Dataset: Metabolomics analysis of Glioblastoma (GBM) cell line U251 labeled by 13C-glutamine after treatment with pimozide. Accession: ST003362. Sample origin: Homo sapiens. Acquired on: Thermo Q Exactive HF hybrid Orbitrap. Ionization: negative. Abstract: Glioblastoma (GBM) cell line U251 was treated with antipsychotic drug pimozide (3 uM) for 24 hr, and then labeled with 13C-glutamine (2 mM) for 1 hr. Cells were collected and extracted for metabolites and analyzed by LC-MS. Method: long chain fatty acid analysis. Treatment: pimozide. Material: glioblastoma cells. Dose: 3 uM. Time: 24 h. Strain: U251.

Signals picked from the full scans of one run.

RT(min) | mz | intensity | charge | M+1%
14.66 | 434.159 | 3.1e5 | 1 | 25
14.66 | 451.149 | 2.2e5 | 1 | 24
14.66 | 448.174 | 1.8e5 | 1 | 24
14.66 | 755.335 | 1.6e5 | 1 | 50
14.66 | 601.364 | 7.0e4 | - | -
14.67 | 447.335 | 1.2e5 | - | -
14.67 | 552.332 | 7.9e4 | - | -
14.67 | 506.089 | 5.7e4 | - | -
14.68 | 224.029 | 1.9e5 | - | -
14.68 | 225.025 | 1.2e5 | - | -
14.68 | 433.315 | 1.1e5 | 1 | 27
14.68 | 282.244 | 7.5e4 | - | -
14.68 | 735.532 | 6.2e4 | - | -
14.69 | 596.430 | 7.0e4 | 1 | 38
14.71 | 653.407 | 5.8e4 | 1 | 41
14.73 | 356.281 | 7.5e4 | - | -
14.73 | 471.333 | 6.7e4 | - | -
14.73 | 349.252 | 3.7e5 | 1 | 25
14.73 | 367.323 | 5.9e4 | - | -
14.74 | 317.248 | 1.1e5 | 1 | 16
14.74 | 438.201 | 8.1e4 | - | -
14.74 | 413.201 | 7.0e4 | - | -
14.74 | 439.197 | 2.7e5 | 1 | 29
14.74 | 341.307 | 1.0e5 | - | -
14.74 | 645.391 | 7.8e4 | - | -
14.74 | 373.188 | 6.1e4 | - | -
14.74 | 309.172 | 9.8e4 | - | -
14.75 | 239.129 | 7.3e4 | - | -
14.75 | 610.394 | 6.5e4 | - | -
14.75 | 428.310 | 6.4e4 | - | -
14.75 | 361.012 | 7.0e4 | - | -
14.75 | 253.145 | 6.6e4 | - | -
14.75 | 361.150 | 6.1e4 | - | -
14.75 | 366.302 | 5.8e4 | - | -
14.75 | 254.090 | 5.6e4 | - | -
14.75 | 688.459 | 1.6e5 | - | -
14.75 | 726.394 | 9.0e4 | - | -
14.75 | 441.322 | 2.7e5 | - | -
14.75 | 427.306 | 2.2e5 | - | -
14.75 | 674.443 | 2.0e5 | - | -
14.75 | 417.279 | 1.4e5 | - | -
14.75 | 399.165 | 1.0e5 | - | -
14.76 | 637.542 | 2.3e5 | 1 | 50
14.76 | 416.285 | 2.0e5 | - | -
14.76 | 601.443 | 1.4e5 | - | -
14.76 | 515.486 | 1.0e5 | - | -
14.76 | 596.400 | 9.8e4 | - | -
14.76 | 289.130 | 8.7e4 | - | -
14.76 | 235.003 | 8.7e4 | - | -
14.76 | 514.482 | 1.7e5 | - | -
14.76 | 616.462 | 1.2e5 | - | -
14.76 | 353.217 | 3.5e5 | 1 | 30
14.76 | 725.390 | 2.3e5 | - | -
14.76 | 261.253 | 1.7e5 | - | -
14.76 | 367.231 | 1.1e5 | - | -
14.76 | 417.179 | 1.0e5 | - | -
14.76 | 442.326 | 1.0e5 | - | -
14.76 | 202.996 | 5.6e4 | - | -
14.76 | 595.397 | 3.6e5 | - | -
14.76 | 675.444 | 8.5e4 | - | -
14.77 | 245.103 | 1.5e5 | - | -
14.77 | 359.170 | 1.0e5 | - | -
14.77 | 333.156 | 5.6e4 | - | -
14.77 | 477.360 | 2.9e5 | 1 | 35
14.77 | 298.239 | 2.7e5 | - | -
14.77 | 463.343 | 2.6e5 | 1 | 17
14.77 | 465.238 | 1.4e5 | - | -
14.77 | 431.194 | 1.4e5 | - | -
14.77 | 231.087 | 1.1e5 | - | -
14.77 | 315.145 | 1.1e5 | - | -
14.77 | 320.221 | 9.5e4 | - | -
14.77 | 329.160 | 9.3e4 | - | -
14.77 | 186.114 | 3.4e5 | - | -
14.77 | 419.240 | 3.3e5 | - | -
14.77 | 357.159 | 3.1e5 | - | -
14.77 | 353.163 | 2.5e5 | - | -
14.77 | 325.184 | 2.1e5 | - | -
14.77 | 291.210 | 1.5e5 | - | -
14.77 | 267.009 | 1.5e5 | - | -
14.77 | 421.332 | 1.3e5 | - | -
14.77 | 257.101 | 1.3e5 | - | -
14.77 | 311.169 | 1.2e5 | - | -
14.77 | 561.490 | 1.1e5 | - | -
14.77 | 289.130 | 9.3e4 | - | -
14.77 | 185.007 | 5.6e4 | - | -
14.77 | 374.132 | 3.1e5 | - | -
14.77 | 315.254 | 2.1e5 | - | -
14.77 | 201.077 | 1.1e5 | - | -
14.77 | 331.022 | 5.6e4 | - | -
14.77 | 375.165 | 5.5e4 | - | -
14.78 | 273.098 | 1.1e5 | - | -
14.78 | 212.654 | 1.1e5 | - | -
14.78 | 287.115 | 8.2e4 | - | -
14.78 | 627.414 | 2.0e5 | - | -
14.78 | 629.415 | 1.0e5 | - | -
14.78 | 337.030 | 1.0e5 | - | -
14.78 | 585.510 | 5.6e4 | - | -
14.78 | 320.999 | 5.5e4 | - | -
14.78 | 293.177 | 2.1e5 | - | -
14.78 | 321.241 | 1.9e5 | - | -
